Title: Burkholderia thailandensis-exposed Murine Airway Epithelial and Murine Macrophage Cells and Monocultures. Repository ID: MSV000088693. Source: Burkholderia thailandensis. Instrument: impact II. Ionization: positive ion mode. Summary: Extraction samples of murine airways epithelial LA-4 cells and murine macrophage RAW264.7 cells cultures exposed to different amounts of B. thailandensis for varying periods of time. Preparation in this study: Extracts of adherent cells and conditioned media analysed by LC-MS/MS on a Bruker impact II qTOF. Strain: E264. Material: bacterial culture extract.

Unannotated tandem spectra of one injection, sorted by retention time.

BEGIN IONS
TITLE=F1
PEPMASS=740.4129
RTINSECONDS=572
740.4116 999
664.3961 713
448.2462 156
364.1013 14
END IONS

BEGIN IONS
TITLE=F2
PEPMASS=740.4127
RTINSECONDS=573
740.4109 999
664.3965 669
448.2460 132
364.0996 32
END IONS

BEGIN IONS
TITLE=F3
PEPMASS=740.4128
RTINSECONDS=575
740.4113 999
664.3959 705
448.2465 105
528.3451 34
END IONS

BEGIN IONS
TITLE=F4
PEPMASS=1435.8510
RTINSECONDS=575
718.4290 999
642.4139 404
379.2630 281
423.2524 208
686.4031 152
1435.8496 143
272.1649 129
361.2526 114
95.0849 111
290.1749 107
283.1693 98
405.2415 98
246.1498 90
396.2885 88
624.4041 66
229.1219 52
265.1595 48
440.2793 38
297.1835 38
668.3931 35
343.2423 34
377.2477 27
249.1640 24
201.1640 23
530.3258 21
237.1638 19
309.1840 18
279.1760 16
107.0860 13
END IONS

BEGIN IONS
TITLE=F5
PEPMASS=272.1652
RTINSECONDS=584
272.1648 999
198.0910 144
172.0758 114
144.0814 72
254.2120 69
184.0771 44
END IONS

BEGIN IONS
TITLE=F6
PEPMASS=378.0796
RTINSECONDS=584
272.0531 999
378.0795 944
317.0518 347
300.0488 272
360.0687 251
340.6841 70
288.0484 39
166.0553 27
END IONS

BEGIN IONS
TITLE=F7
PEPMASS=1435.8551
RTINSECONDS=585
718.4299 999
423.2534 375
1435.8523 264
405.2425 212
272.1643 196
290.1750 161
379.2635 145
686.4047 144
356.2220 142
95.0853 134
387.2320 116
642.4148 102
246.1496 100
283.1689 79
265.1593 72
311.1642 68
329.1753 65
361.2522 59
377.2477 59
293.1546 58
229.1222 48
455.2792 43
147.0805 41
440.2796 36
700.4178 28
624.4040 27
277.1595 26
267.1743 26
716.4160 24
343.2433 24
201.1640 21
249.1636 21
437.2690 19
1403.8289 18
211.1113 18
193.1221 18
END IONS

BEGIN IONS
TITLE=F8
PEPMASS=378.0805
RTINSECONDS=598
272.0538 999
378.0798 845
317.0516 319
300.0486 246
360.0692 198
END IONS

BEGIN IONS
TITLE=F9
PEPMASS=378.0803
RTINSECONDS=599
378.0793 999
272.0534 999
317.0510 328
300.0479 227
360.0698 213
END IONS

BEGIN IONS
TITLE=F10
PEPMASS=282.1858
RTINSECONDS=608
282.1856 999
184.0764 626
173.0832 566
198.0914 540
159.0675 307
212.1074 181
137.0591 139
130.0647 100
END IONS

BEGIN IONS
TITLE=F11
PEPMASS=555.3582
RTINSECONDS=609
270.1856 999
286.1806 524
271.1891 178
END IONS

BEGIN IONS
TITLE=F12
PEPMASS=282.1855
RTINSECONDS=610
282.1856 999
173.0840 482
184.0762 406
198.0923 353
159.0680 212
212.1073 167
186.0918 116
137.0595 87
162.0556 57
132.0445 55
END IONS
